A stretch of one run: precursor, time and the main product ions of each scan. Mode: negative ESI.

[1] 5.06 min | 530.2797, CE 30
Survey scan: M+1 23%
m/z Intensity
83.9820 3
121.1124 3
159.0158 3
165.0844 3
180.8388 3
315.2487 3
334.1671 3
411.9307 3
469.7305 3
501.0489 2
524.8422 3
525.1188 3
530.2791 100

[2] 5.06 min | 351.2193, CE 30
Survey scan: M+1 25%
m/z Intensity
59.0127 2
60.9101 2
61.9872 3
67.9035 2
97.0862 2
103.0391 3
107.0912 2
115.9468 2
116.1301 2
121.0279 2
146.9404 2
154.9464 4
166.0170 2
176.9285 21
194.9393 15
210.2052 2
218.9394 4
244.9548 3
254.9061 4
255.2327 87
269.2120 7
269.2481 5
273.1951 3
274.8802 5
288.9454 2
289.2179 2
292.8917 4
308.8526 2
332.8444 7
351.2172 100

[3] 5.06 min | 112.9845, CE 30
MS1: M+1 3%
m/z Intensity
68.9577 1
68.9947 100
69.0328 1
76.9091 1
106.9364 1
112.9840 6

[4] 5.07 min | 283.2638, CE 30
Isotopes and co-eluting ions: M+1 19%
m/z Intensity
282.9554 1
283.1103 2
283.2640 100

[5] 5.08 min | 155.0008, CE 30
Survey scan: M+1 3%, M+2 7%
m/z Intensity
58.9837 1
59.0127 100
136.9359 2

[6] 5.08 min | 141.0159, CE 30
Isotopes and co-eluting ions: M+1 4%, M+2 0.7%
m/z Intensity
59.0128 100
105.0652 4
106.9797 4
112.9869 6
141.0197 48

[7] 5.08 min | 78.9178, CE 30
m/z Intensity
78.8725 1
78.9178 100
78.9620 1

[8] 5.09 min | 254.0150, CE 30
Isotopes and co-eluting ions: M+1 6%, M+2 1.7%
m/z Intensity
61.9557 2
61.9872 100
62.0178 1

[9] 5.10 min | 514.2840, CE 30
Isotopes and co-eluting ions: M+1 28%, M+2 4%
m/z Intensity
514.2841 100

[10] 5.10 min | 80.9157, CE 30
m/z Intensity
80.8687 1
80.9157 100
80.9613 1
80.9642 2

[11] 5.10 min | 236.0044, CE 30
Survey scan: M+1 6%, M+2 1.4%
m/z Intensity
59.0127 4
61.9872 100
142.9976 8
217.9088 2

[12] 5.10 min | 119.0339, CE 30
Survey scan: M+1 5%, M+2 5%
m/z Intensity
58.0251 13
59.0127 24
79.9563 100

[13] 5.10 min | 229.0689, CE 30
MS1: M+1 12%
m/z Intensity
57.0334 2
99.0077 2
102.9714 2
103.0390 100
229.0690 4

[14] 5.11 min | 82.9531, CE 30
m/z Intensity
55.0178 1
66.9581 4
82.9531 100

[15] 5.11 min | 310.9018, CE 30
m/z Intensity
232.9242 2
274.8808 100
292.8914 57

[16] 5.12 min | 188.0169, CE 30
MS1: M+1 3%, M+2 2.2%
m/z Intensity
61.9557 2
61.9873 100
62.0180 1
103.0390 12
188.0170 3

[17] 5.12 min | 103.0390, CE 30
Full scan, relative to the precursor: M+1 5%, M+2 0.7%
m/z Intensity
57.0055 1
57.0335 85
85.0285 2
101.0234 2
103.0391 100

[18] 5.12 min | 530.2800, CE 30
m/z Intensity
110.9940 3
111.0571 3
232.7999 3
248.7600 3
301.8414 3
316.8714 3
469.8359 3
530.2794 100

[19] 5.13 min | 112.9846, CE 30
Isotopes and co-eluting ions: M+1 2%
m/z Intensity
68.9946 100
69.0307 1
69.0327 1
112.9840 6

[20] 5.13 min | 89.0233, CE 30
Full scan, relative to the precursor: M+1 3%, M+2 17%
m/z Intensity
60.9920 1
62.0025 1
71.0128 3
87.0078 2
89.0234 100

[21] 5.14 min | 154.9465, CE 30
m/z Intensity
58.9834 3
59.0127 100
59.0412 2
59.0432 1
136.9358 1
154.9464 29

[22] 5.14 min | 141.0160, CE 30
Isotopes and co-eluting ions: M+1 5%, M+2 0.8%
m/z Intensity
51.9977 4
59.0127 100
64.0570 5
110.0599 5
112.9870 5
141.0197 48

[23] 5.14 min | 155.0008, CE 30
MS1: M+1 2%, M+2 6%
m/z Intensity
59.0127 100
136.9357 2

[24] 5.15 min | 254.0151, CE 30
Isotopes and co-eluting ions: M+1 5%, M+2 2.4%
m/z Intensity
61.9554 1
61.9872 100

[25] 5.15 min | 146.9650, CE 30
m/z Intensity
56.9115 2
57.9746 5
61.9873 100
76.9455 2
101.9539 2
108.9860 2
122.0333 2
123.0280 2
136.0929 2
146.9652 3

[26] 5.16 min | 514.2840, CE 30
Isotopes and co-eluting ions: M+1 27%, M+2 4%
m/z Intensity
514.2841 100

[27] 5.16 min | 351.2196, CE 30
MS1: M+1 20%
m/z Intensity
59.0126 1
93.8661 1
103.0390 1
118.0832 1
154.9465 3
166.0169 3
176.9285 11
194.9393 14
204.2585 2
216.9598 2
218.9391 3
246.9348 2
254.9064 4
255.2325 73
269.2114 5
269.2478 5
273.1958 2
274.8805 5
283.2647 2
288.9454 3
289.2206 2
292.8908 4
298.1779 2
305.1097 2
332.8438 9
351.2171 100

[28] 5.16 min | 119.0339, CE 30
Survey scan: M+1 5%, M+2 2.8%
m/z Intensity
54.9486 12
61.9871 23
79.9563 100
94.9010 12

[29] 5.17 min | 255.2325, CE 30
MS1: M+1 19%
m/z Intensity
61.9872 14
62.9842 1
80.9157 2
99.0077 2
154.9464 9
172.9571 10
176.9285 1
193.1594 1
194.9392 2
236.8956 1
237.1495 1
255.2327 100

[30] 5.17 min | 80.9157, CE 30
m/z Intensity
80.8687 1
80.9157 100
80.9616 1
80.9642 2

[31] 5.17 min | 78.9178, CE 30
m/z Intensity
78.8724 1
78.9178 100
78.9579 1
78.9621 1

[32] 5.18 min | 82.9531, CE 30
m/z Intensity
55.0178 1
66.9581 4
82.9531 100

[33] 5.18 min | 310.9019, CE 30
m/z Intensity
232.9242 2
274.8808 100
292.8914 55

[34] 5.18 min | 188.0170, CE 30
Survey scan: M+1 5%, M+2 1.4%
m/z Intensity
61.9553 2
61.9872 100
62.0181 1
103.0390 11
188.0171 4

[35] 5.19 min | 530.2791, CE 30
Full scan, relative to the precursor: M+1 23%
m/z Intensity
57.0889 2
100.9278 2
187.0031 2
187.9001 3
220.0997 3
245.9403 2
301.7695 3
413.8248 4
440.9857 3
453.5357 3
520.1909 2
530.2797 100

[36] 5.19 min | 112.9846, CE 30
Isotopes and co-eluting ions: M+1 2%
m/z Intensity
68.9947 100
112.9843 6

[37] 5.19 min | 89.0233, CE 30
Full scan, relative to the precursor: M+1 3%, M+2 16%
m/z Intensity
62.0024 2
71.0127 3
87.0077 3
89.0233 100

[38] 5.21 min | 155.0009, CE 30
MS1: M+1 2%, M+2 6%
m/z Intensity
59.0127 100
136.9358 2

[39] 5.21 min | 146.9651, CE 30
m/z Intensity
61.9873 100
99.0620 2

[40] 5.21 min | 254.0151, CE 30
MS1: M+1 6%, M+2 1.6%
m/z Intensity
61.9872 100

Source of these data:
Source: Mus musculus
Instrument: Thermo Q Exactive HF-X Orbitrap
Method: HILIC negative mode
Treatment: fasting 18 h
Material: Liver
Extract: acetonitrile/methanol/water 4/4/2
Genotype: hepatic Pptc7 knockout
This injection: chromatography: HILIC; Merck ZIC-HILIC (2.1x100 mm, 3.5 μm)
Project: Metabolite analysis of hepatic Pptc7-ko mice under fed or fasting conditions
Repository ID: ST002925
